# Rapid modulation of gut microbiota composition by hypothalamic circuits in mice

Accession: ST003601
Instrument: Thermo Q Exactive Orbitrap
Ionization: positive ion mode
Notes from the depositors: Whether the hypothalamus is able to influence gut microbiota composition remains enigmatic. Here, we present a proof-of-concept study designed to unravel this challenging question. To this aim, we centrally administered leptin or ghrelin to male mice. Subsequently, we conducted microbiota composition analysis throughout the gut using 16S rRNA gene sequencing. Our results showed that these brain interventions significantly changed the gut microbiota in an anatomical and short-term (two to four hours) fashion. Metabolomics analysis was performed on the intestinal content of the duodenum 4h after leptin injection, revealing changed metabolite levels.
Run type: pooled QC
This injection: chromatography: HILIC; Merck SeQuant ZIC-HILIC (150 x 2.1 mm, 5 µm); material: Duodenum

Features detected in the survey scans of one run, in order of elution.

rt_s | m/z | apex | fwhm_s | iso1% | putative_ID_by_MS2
876 | 367.1389 | 4.9e7 | 16 | 11 |
876 | 206.0551 | 5.1e6 | 22 | 4 |
876 | 550.2049 | 4.4e6 | 13 | 15 |
879 | 166.0862 | 2.6e6 | 26 | - | C9H12NO2+
879 | 130.1590 | 2.0e6 | 87 | - |
883 | 100.0756 | 1.8e6 | 26 | - |
889 | 74.0964 | 3.6e6 | 32 | - |
889 | 198.1236 | 2.5e6 | 16 | 9 | C9H16N3O2+
892 | 255.1448 | 6.3e6 | 16 | 12 |
895 | 81.0448 | 1.7e7 | 13 | - |
895 | 322.1869 | 2.4e6 | 16 | 15 |
899 | 203.1501 | 8.0e6 | 13 | 8 | C8H18N4O2 [M+H]+
905 | 132.0768 | 1.8e6 | 55 | 5 |
908 | 81.0448 | 1.6e7 | 19 | - |
915 | 118.0862 | 7.7e6 | 48 | - | C5H12NO2+
915 | 288.2027 | 3.8e6 | 35 | 12 | C12H26N5O3+
915 | 139.1190 | 2.1e6 | 94 | - |
924 | 90.0550 | 1.2e7 | 22 | - |
924 | 319.1397 | 2.4e6 | 16 | 16 |
931 | 90.0550 | 8.9e6 | 26 | - |
931 | 292.2016 | 5.3e6 | 16 | 16 | C16H26N3O2+
934 | 260.1966 | 3.9e6 | 16 | 13 | H-Lys-Leu-OH, C12H25N3O3 [M+H]+
944 | 83.0604 | 5.0e7 | 13 | - |
950 | 255.1449 | 2.0e6 | 13 | 11 |
953 | 83.0604 | 4.2e7 | 16 | - |
960 | 170.0923 | 3.0e6 | 19 | 7 |
960 | 260.1967 | 2.4e6 | 13 | 11 | C12H26N3O3+
963 | 259.0857 | 2.0e6 | 13 | 10 | C9H15N4O3S+
969 | 156.0768 | 1.0e8 | 16 | 7 | histidine, C6H9N3O2 [M+H]+
969 | 165.0879 | 2.6e7 | 16 | - |
969 | 110.0713 | 3.7e6 | 16 | 6 | C5H8N3+
969 | 178.0586 | 2.4e6 | 16 | - |
969 | 118.0792 | 1.9e6 | 16 | - |
973 | 83.0603 | 6.0e7 | 10 | 5 |
973 | 81.0448 | 1.6e7 | 55 | - |
976 | 64.0160 | 2.2e6 | 62 | - |
992 | 175.1190 | 7.9e7 | 13 | 7 |
992 | 185.1271 | 4.4e6 | 13 | - |
992 | 84.0637 | 2.9e6 | 23 | - |
995 | 90.0550 | 5.8e6 | 39 | - |
995 | 74.0965 | 4.2e6 | 68 | - |
995 | 130.1590 | 2.2e6 | 87 | - |
995 | 100.0756 | 2.2e6 | 62 | - |
999 | 274.1870 | 1.8e6 | 23 | 11 | C11H24N5O3+
1005 | 81.0448 | 1.5e7 | 45 | - |
1008 | 227.1137 | 5.6e6 | 13 | 10 | C9H15N4O3+
1008 | 95.0604 | 5.0e6 | 23 | - | C5H7N2+
1015 | 147.1128 | 4.7e7 | 16 | 7 |
1015 | 130.0863 | 7.3e6 | 16 | 6 | C6H12NO2+
1018 | 83.0604 | 5.2e7 | 19 | - |
1018 | 179.1284 | 6.0e6 | 16 | 19 |
1018 | 155.1269 | 3.4e6 | 16 | - |
1018 | 357.2492 | 2.6e6 | 16 | 16 |
1028 | 246.1810 | 2.3e6 | 13 | 11 | C11H24N3O3+
1028 | 185.1284 | 1.8e6 | 16 | 20 |
1031 | 95.0604 | 5.3e6 | 16 | - | C5H7N2+
1038 | 90.0550 | 4.9e6 | 19 | - |
1041 | 83.0604 | 4.7e7 | 32 | - |
1041 | 81.0448 | 1.3e7 | 16 | - |
1041 | 189.1597 | 5.9e6 | 16 | 9 | Nepsilon,nepsilon,nepsilon-trimethyllysine, C9H20N2O2 [M+H]+
1041 | 133.0971 | 3.6e6 | 16 | 5 |
1047 | 118.0862 | 3.7e6 | 23 | - | C5H12NO2+
1064 | 81.0448 | 1.4e7 | 42 | 5 | C4H5N2+
1064 | 118.0862 | 8.0e6 | 55 | - | C5H12NO2+
1064 | 95.0603 | 5.1e6 | 62 | - | C5H7N2+
1064 | 213.0981 | 2.5e6 | 16 | 7 |
1064 | 139.1190 | 2.2e6 | 55 | - |
1067 | 83.0603 | 5.0e7 | 32 | 0 |
1067 | 90.0550 | 1.4e7 | 42 | - |
1067 | 114.0662 | 6.4e6 | 231 | - | C4H8N3O+
1067 | 116.0706 | 6.3e6 | 61 | 4 | C5H10NO2+
1067 | 166.0862 | 3.5e6 | 177 | - | Phenylalanine, C9H11NO2 [M+H]+
1067 | 64.0160 | 2.7e6 | 23 | - |
1067 | 84.0637 | 2.5e6 | 42 | - |
1067 | 105.0423 | 2.4e6 | 402 | - | C4H6N2Na+
1067 | 150.0583 | 1.9e6 | 68 | 6 | Methionine, C5H11NO2S [M+H]+
1067 | 122.0844 | 1.9e6 | 52 | - |
1076 | 74.0965 | 4.2e6 | 16 | - |
1076 | 246.1558 | 3.1e6 | 13 | 8 | C9H20N5O3+
1080 | 64.0160 | 2.3e6 | 26 | - |
1083 | 151.6255 | 4.9e6 | 16 | 15 |
1083 | 130.1590 | 2.2e6 | 81 | - |
1086 | 81.0448 | 1.4e7 | 22 | - |
1086 | 276.1663 | 3.5e6 | 13 | 9 |
1086 | 100.0756 | 2.3e6 | 62 | - |
1086 | 144.9821 | 1.8e6 | 64 | - |
1093 | 189.1345 | 4.3e6 | 16 | 8 |
1099 | 218.1498 | 1.8e6 | 16 | 9 | C9H20N3O3+
1102 | 74.0965 | 4.8e6 | 32 | - |
1105 | 81.0448 | 1.3e7 | 35 | - |
1109 | 248.1603 | 2.5e6 | 13 | 11 |
1121 | 132.0768 | 1.9e6 | 13 | - |
1131 | 74.0965 | 5.5e6 | 38 | - |
1141 | 81.0448 | 1.3e7 | 45 | - |
1147 | 74.0965 | 6.3e6 | 61 | 4 |
1150 | 130.1590 | 2.6e6 | 183 | - |
1150 | 100.0757 | 2.3e6 | 32 | - |
1153 | 126.1026 | 2.9e6 | 16 | 6 | C6H12N3+
1160 | 83.0604 | 4.1e7 | 55 | 0 |
1160 | 64.0160 | 2.4e6 | 19 | - |
1160 | 84.0637 | 2.1e6 | 35 | - |
1169 | 188.1757 | 4.8e6 | 13 | 10 | C9H22N3O+
1186 | 84.0637 | 2.2e6 | 39 | - |
1189 | 74.0601 | 1.8e6 | 42 | 4 |
1195 | 81.0448 | 1.2e7 | 29 | - |
1195 | 64.0160 | 2.1e6 | 36 | - |
1202 | 112.0870 | 1.1e7 | 16 | 6 | Histamine, C5H9N3 [M+H]+
1202 | 90.0550 | 6.6e6 | 55 | - |
1205 | 83.0604 | 4.3e7 | 22 | - |
1215 | 64.0160 | 1.8e6 | 19 | - |
1221 | 90.0550 | 7.4e6 | 48 | - |
1224 | 100.0757 | 2.5e6 | 122 | - |
1227 | 83.0604 | 3.9e7 | 45 | 0 |
1227 | 81.0448 | 1.3e7 | 29 | 5 | C4H5N2+
1227 | 74.0965 | 5.2e6 | 51 | - |
1227 | 95.0604 | 4.4e6 | 38 | - | C5H7N2+
1227 | 167.0128 | 3.8e6 | 38 | 6 |
1227 | 144.9821 | 2.1e6 | 190 | - |
1227 | 84.0637 | 2.0e6 | 51 | - |
1250 | 81.0448 | 1.2e7 | 16 | 5 | C4H5N2+
1266 | 81.0448 | 1.2e7 | 10 | 5 | C4H5N2+
1266 | 90.0550 | 4.0e6 | 29 | - |
1269 | 83.0604 | 3.6e7 | 32 | 5 |
1275 | 64.0160 | 2.2e6 | 42 | - |
1291 | 64.0160 | 1.9e6 | 10 | - |
1298 | 81.0448 | 1.2e7 | 61 | - | C4H5N2+
1298 | 130.1590 | 2.1e6 | 36 | - |
1304 | 89.1073 | 2.8e6 | 10 | 7 | C4H12N2 [M+H]+
1308 | 95.0604 | 4.1e6 | 26 | - | C5H7N2+
1311 | 83.0604 | 4.0e7 | 61 | 5 |
1311 | 74.0965 | 4.7e6 | 65 | - |
1311 | 90.0550 | 3.2e6 | 45 | - |
1324 | 100.0757 | 2.5e6 | 64 | - |
1343 | 81.0448 | 1.2e7 | 35 | - | C4H5N2+
1343 | 132.1019 | 4.5e6 | 58 | - | C6H14NO2+
1343 | 118.0862 | 1.8e6 | 106 | - | C5H12NO2+
1346 | 83.0604 | 3.8e7 | 22 | 0 |
1346 | 74.0965 | 5.1e6 | 45 | - |
1346 | 95.0604 | 4.3e6 | 74 | - | C5H7N2+
1346 | 90.0549 | 3.3e6 | 61 | - |
1346 | 105.0423 | 2.4e6 | 80 | - |
1346 | 64.0160 | 2.3e6 | 93 | - |
1362 | 83.0603 | 3.8e7 | 13 | - |
1362 | 81.0448 | 1.3e7 | 32 | - |
1362 | 130.1590 | 2.2e6 | 80 | - |
1375 | 83.0604 | 4.1e7 | 42 | - |
1385 | 84.0637 | 1.7e6 | 10 | - |
1401 | 95.0603 | 4.2e6 | 36 | - | C5H7N2+
1408 | 84.0637 | 2.0e6 | 26 | - |
1411 | 83.0604 | 3.9e7 | 23 | 0 |
1411 | 81.0448 | 1.2e7 | 45 | 4 |
1411 | 132.1019 | 3.4e6 | 103 | - | C6H14NO2+
1411 | 114.0662 | 3.1e6 | 119 | - | C4H8N3O+
1411 | 90.0550 | 2.4e6 | 78 | - |
1411 | 100.0756 | 2.3e6 | 32 | - |
1411 | 130.1590 | 2.1e6 | 71 | - |
1421 | 95.0604 | 3.8e6 | 29 | - | C5H7N2+
1424 | 184.9855 | 1.8e6 | 42 | 5 |
1437 | 74.0965 | 4.8e6 | 71 | - |
1440 | 95.0603 | 4.3e6 | 26 | - | C5H7N2+
1443 | 81.0448 | 1.3e7 | 26 | 5 |
1446 | 100.0757 | 2.3e6 | 71 | - |
1466 | 130.1590 | 2.1e6 | 32 | - |
1472 | 83.0604 | 4.4e7 | 42 | - |
1472 | 81.0449 | 1.1e7 | 13 | - |
1475 | 74.0965 | 4.4e6 | 39 | - |
1485 | 81.0448 | 1.3e7 | 19 | - |
1488 | 83.0604 | 4.6e7 | 26 | - |
1495 | 105.0423 | 2.5e6 | 119 | - |
1495 | 90.0549 | 2.2e6 | 16 | - |
1495 | 130.1590 | 2.0e6 | 112 | - |
1498 | 64.0160 | 2.4e6 | 100 | - |
1514 | 90.0549 | 2.2e6 | 13 | - |
1520 | 132.1019 | 4.4e6 | 61 | - | C6H14NO2+
1520 | 100.0756 | 2.5e6 | 38 | - |
1520 | 118.0862 | 1.7e6 | 186 | - | C5H12NO2+
1533 | 83.0603 | 5.1e7 | 29 | - |
1533 | 81.0448 | 1.5e7 | 35 | 5 | C4H5N2+
1533 | 74.0965 | 3.3e6 | 16 | - |
1533 | 105.0423 | 2.4e6 | 13 | - |
1533 | 64.0160 | 2.3e6 | 19 | - |
1543 | 95.0603 | 6.0e6 | 22 | - | C5H7N2+
1543 | 114.0662 | 3.3e6 | 45 | - |
1543 | 84.0636 | 2.2e6 | 19 | - |
1555 | 84.0637 | 2.6e6 | 29 | - |
1575 | 83.0604 | 5.8e7 | 48 | - |
1575 | 81.0448 | 1.7e7 | 13 | - |
1575 | 132.1019 | 3.4e6 | 125 | - | C6H14NO2+
1575 | 100.0756 | 2.9e6 | 83 | - | C5H10NO+
1575 | 105.0423 | 2.8e6 | 115 | - |
1575 | 64.0160 | 2.7e6 | 96 | - |
1584 | 81.0448 | 1.8e7 | 16 | 5 | C4H5N2+
1588 | 74.0965 | 2.3e6 | 13 | - |
1594 | 81.0448 | 1.7e7 | 22 | 5 | C4H5N2+
1607 | 90.0549 | 2.4e6 | 16 | - |
1610 | 144.9821 | 2.5e6 | 588 | - |
1613 | 81.0448 | 1.8e7 | 26 | - | C4H5N2+
1623 | 64.0160 | 2.6e6 | 29 | - |
1632 | 83.0604 | 6.5e7 | 13 | - |
1632 | 95.0604 | 7.4e6 | 19 | 6 | C5H7N2+
